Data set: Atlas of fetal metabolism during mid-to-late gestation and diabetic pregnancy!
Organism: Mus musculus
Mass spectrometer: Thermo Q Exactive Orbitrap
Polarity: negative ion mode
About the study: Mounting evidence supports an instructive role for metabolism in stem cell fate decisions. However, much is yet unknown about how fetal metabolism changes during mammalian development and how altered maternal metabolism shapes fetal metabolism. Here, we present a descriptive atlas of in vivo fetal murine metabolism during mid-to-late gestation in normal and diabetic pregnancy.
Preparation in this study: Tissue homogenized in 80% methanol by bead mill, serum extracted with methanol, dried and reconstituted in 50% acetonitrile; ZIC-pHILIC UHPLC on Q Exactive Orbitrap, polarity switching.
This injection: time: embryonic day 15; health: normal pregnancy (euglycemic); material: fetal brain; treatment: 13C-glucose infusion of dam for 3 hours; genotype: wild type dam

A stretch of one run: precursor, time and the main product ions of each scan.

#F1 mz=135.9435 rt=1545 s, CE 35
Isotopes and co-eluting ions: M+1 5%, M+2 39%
m/z=109.9405 RelativeIntensity=100.0, m/z=135.9435 RelativeIntensity=65.9, m/z=94.9789 RelativeIntensity=2.9, m/z=109.9092 RelativeIntensity=2.2, m/z=109.9743 RelativeIntensity=1.4, m/z=80.9634 RelativeIntensity=1.4, m/z=109.0030 RelativeIntensity=1.3, m/z=97.9404 RelativeIntensity=1.2

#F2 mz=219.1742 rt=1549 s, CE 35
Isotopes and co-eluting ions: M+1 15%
m/z=219.1742 RelativeIntensity=100.0, m/z=219.1306 RelativeIntensity=1.0, m/z=219.0916 RelativeIntensity=1.0, m/z=219.2697 RelativeIntensity=0.9, m/z=219.2463 RelativeIntensity=0.6

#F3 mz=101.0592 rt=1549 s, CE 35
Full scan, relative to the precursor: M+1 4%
m/z=101.0592 RelativeIntensity=100.0, m/z=56.9943 RelativeIntensity=92.5, m/z=60.9916 RelativeIntensity=53.8, m/z=99.0410 RelativeIntensity=5.1, m/z=58.0284 RelativeIntensity=2.3, m/z=76.9686 RelativeIntensity=1.6

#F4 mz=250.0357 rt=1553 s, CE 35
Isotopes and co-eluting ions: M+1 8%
m/z=166.0528 RelativeIntensity=100.0, m/z=79.9559 RelativeIntensity=3.5, m/z=166.0317 RelativeIntensity=2.2, m/z=202.1626 RelativeIntensity=1.9

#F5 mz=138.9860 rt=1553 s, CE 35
m/z=78.9575 RelativeIntensity=100.0, m/z=113.9336 RelativeIntensity=95.4, m/z=73.0280 RelativeIntensity=62.4, m/z=92.3583 RelativeIntensity=33.2, m/z=61.7097 RelativeIntensity=29.7, m/z=127.2148 RelativeIntensity=28.9, m/z=50.1925 RelativeIntensity=27.0, m/z=50.4948 RelativeIntensity=24.6

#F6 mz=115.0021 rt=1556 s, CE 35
m/z=71.0123 RelativeIntensity=100.0, m/z=68.9942 RelativeIntensity=9.2, m/z=71.0487 RelativeIntensity=7.7, m/z=115.0025 RelativeIntensity=7.2, m/z=94.8828 RelativeIntensity=3.5, m/z=64.9725 RelativeIntensity=3.5, m/z=72.9527 RelativeIntensity=3.4, m/z=61.8852 RelativeIntensity=3.3

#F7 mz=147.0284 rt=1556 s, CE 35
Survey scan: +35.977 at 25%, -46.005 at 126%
m/z=96.3112 RelativeIntensity=100.0, m/z=63.4853 RelativeIntensity=82.6, m/z=61.1756 RelativeIntensity=81.4, m/z=64.3617 RelativeIntensity=81.4, m/z=70.8881 RelativeIntensity=77.9, m/z=59.1581 RelativeIntensity=77.8, m/z=64.8083 RelativeIntensity=77.1, m/z=61.3690 RelativeIntensity=72.9

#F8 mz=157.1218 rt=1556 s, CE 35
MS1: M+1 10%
m/z=157.1220 RelativeIntensity=100.0, m/z=113.0590 RelativeIntensity=13.1, m/z=90.9700 RelativeIntensity=6.5, m/z=95.0487 RelativeIntensity=4.3, m/z=114.0907 RelativeIntensity=2.7, m/z=73.0374 RelativeIntensity=2.3, m/z=63.8980 RelativeIntensity=1.9

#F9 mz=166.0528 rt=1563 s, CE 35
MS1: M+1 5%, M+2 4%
m/z=166.0528 RelativeIntensity=100.0, m/z=79.9558 RelativeIntensity=34.9, m/z=68.9942 RelativeIntensity=6.5, m/z=80.9636 RelativeIntensity=3.2, m/z=122.9659 RelativeIntensity=0.7, m/z=140.9766 RelativeIntensity=0.6

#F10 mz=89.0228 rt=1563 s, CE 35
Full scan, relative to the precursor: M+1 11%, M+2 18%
m/z=89.0228 RelativeIntensity=100.0, m/z=73.0098 RelativeIntensity=6.5, m/z=59.0124 RelativeIntensity=5.3, m/z=71.0125 RelativeIntensity=4.2, m/z=60.9029 RelativeIntensity=3.2

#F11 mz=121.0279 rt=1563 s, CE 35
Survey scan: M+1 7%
m/z=121.0279 RelativeIntensity=100.0, m/z=94.9914 RelativeIntensity=21.0, m/z=79.9556 RelativeIntensity=13.6, m/z=93.0328 RelativeIntensity=11.2, m/z=75.1079 RelativeIntensity=8.2, m/z=93.9186 RelativeIntensity=8.0

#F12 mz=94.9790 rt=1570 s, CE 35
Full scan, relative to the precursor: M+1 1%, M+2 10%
m/z=76.9685 RelativeIntensity=100.0, m/z=94.9790 RelativeIntensity=83.4

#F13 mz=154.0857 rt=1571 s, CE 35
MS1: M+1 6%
m/z=154.0859 RelativeIntensity=100.0, m/z=127.0246 RelativeIntensity=12.7, m/z=91.2441 RelativeIntensity=8.0, m/z=50.0604 RelativeIntensity=5.4

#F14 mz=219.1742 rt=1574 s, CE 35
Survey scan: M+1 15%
m/z=219.1743 RelativeIntensity=100.0, m/z=219.1386 RelativeIntensity=1.3, m/z=219.2620 RelativeIntensity=1.2, m/z=219.0753 RelativeIntensity=0.5

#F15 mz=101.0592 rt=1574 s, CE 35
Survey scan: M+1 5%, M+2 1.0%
m/z=101.0592 RelativeIntensity=100.0, m/z=56.9943 RelativeIntensity=89.0, m/z=60.9916 RelativeIntensity=53.4, m/z=99.0412 RelativeIntensity=5.8, m/z=61.9869 RelativeIntensity=3.4, m/z=73.0281 RelativeIntensity=1.8, m/z=57.0328 RelativeIntensity=1.6, m/z=65.8824 RelativeIntensity=1.6

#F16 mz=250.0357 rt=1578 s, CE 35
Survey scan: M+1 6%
m/z=166.0528 RelativeIntensity=100.0, m/z=79.9557 RelativeIntensity=3.3, m/z=137.0234 RelativeIntensity=1.9, m/z=166.1091 RelativeIntensity=1.6, m/z=93.0332 RelativeIntensity=1.5, m/z=174.1973 RelativeIntensity=1.4, m/z=81.8981 RelativeIntensity=1.3

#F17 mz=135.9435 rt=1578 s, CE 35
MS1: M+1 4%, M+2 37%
m/z=109.9405 RelativeIntensity=100.0, m/z=135.9435 RelativeIntensity=67.4, m/z=94.9791 RelativeIntensity=2.6, m/z=78.3020 RelativeIntensity=1.6, m/z=70.4317 RelativeIntensity=1.4, m/z=65.2349 RelativeIntensity=1.4

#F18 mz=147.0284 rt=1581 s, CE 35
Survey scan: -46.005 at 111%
m/z=147.0275 RelativeIntensity=100.0, m/z=86.1117 RelativeIntensity=52.3, m/z=72.0984 RelativeIntensity=51.8, m/z=77.0989 RelativeIntensity=51.1, m/z=110.9569 RelativeIntensity=49.1, m/z=59.9740 RelativeIntensity=45.6

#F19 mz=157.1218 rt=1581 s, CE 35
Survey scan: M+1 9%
m/z=157.1219 RelativeIntensity=100.0, m/z=113.0594 RelativeIntensity=12.0, m/z=90.9699 RelativeIntensity=6.7, m/z=95.0483 RelativeIntensity=3.1, m/z=50.9076 RelativeIntensity=2.2

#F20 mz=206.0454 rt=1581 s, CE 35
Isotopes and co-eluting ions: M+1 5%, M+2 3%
m/z=166.0528 RelativeIntensity=100.0, m/z=79.9557 RelativeIntensity=9.0, m/z=166.0735 RelativeIntensity=2.2, m/z=152.8317 RelativeIntensity=1.9, m/z=59.9551 RelativeIntensity=1.6

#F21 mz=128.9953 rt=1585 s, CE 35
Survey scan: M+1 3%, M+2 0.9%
m/z=128.9953 RelativeIntensity=100.0, m/z=58.9924 RelativeIntensity=79.3, m/z=68.9942 RelativeIntensity=72.4, m/z=85.0280 RelativeIntensity=12.3, m/z=121.8891 RelativeIntensity=2.5, m/z=66.0670 RelativeIntensity=2.2

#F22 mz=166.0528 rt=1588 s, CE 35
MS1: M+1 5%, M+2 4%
m/z=166.0528 RelativeIntensity=100.0, m/z=79.9558 RelativeIntensity=39.4, m/z=68.9942 RelativeIntensity=6.6, m/z=80.9636 RelativeIntensity=3.5, m/z=122.9659 RelativeIntensity=0.8, m/z=140.9758 RelativeIntensity=0.7, m/z=79.9349 RelativeIntensity=0.6

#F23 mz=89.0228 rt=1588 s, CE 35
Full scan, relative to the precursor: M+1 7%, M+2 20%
m/z=89.0228 RelativeIntensity=100.0, m/z=73.0100 RelativeIntensity=6.5, m/z=73.9663 RelativeIntensity=4.2, m/z=73.9705 RelativeIntensity=4.2, m/z=65.9659 RelativeIntensity=4.0

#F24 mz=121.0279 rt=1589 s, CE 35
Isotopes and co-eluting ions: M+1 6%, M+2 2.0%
m/z=121.0280 RelativeIntensity=100.0, m/z=93.0331 RelativeIntensity=20.4, m/z=94.9917 RelativeIntensity=18.8, m/z=79.9555 RelativeIntensity=10.3, m/z=61.0624 RelativeIntensity=9.0

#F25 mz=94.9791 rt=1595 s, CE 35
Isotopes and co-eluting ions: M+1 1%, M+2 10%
m/z=76.9685 RelativeIntensity=100.0, m/z=94.9790 RelativeIntensity=79.7

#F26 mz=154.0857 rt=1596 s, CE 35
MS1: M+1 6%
m/z=154.0859 RelativeIntensity=100.0, m/z=127.0245 RelativeIntensity=11.7, m/z=112.0407 RelativeIntensity=7.3, m/z=127.0744 RelativeIntensity=6.6, m/z=108.0351 RelativeIntensity=6.1, m/z=104.0399 RelativeIntensity=6.1

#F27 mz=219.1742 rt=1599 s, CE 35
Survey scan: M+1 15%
m/z=219.1743 RelativeIntensity=100.0, m/z=219.0868 RelativeIntensity=1.2, m/z=219.1315 RelativeIntensity=0.8, m/z=219.1142 RelativeIntensity=0.8

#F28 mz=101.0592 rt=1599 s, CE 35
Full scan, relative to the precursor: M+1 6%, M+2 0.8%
m/z=101.0591 RelativeIntensity=100.0, m/z=56.9943 RelativeIntensity=91.7, m/z=60.9916 RelativeIntensity=49.0, m/z=99.0411 RelativeIntensity=6.9, m/z=73.0280 RelativeIntensity=2.3, m/z=61.9867 RelativeIntensity=2.0

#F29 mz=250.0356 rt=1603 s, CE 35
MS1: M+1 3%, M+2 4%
m/z=166.0528 RelativeIntensity=100.0, m/z=79.9558 RelativeIntensity=2.3, m/z=166.0322 RelativeIntensity=1.7, m/z=165.9896 RelativeIntensity=1.6, m/z=137.0229 RelativeIntensity=1.4, m/z=120.9535 RelativeIntensity=1.4, m/z=164.9297 RelativeIntensity=1.4, m/z=82.9085 RelativeIntensity=1.3, m/z=75.0145 RelativeIntensity=1.2

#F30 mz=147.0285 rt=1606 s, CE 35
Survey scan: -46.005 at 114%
m/z=147.0278 RelativeIntensity=100.0, m/z=86.1432 RelativeIntensity=67.8, m/z=79.6390 RelativeIntensity=52.6, m/z=61.8731 RelativeIntensity=50.7, m/z=76.1654 RelativeIntensity=47.0, m/z=50.8109 RelativeIntensity=40.6
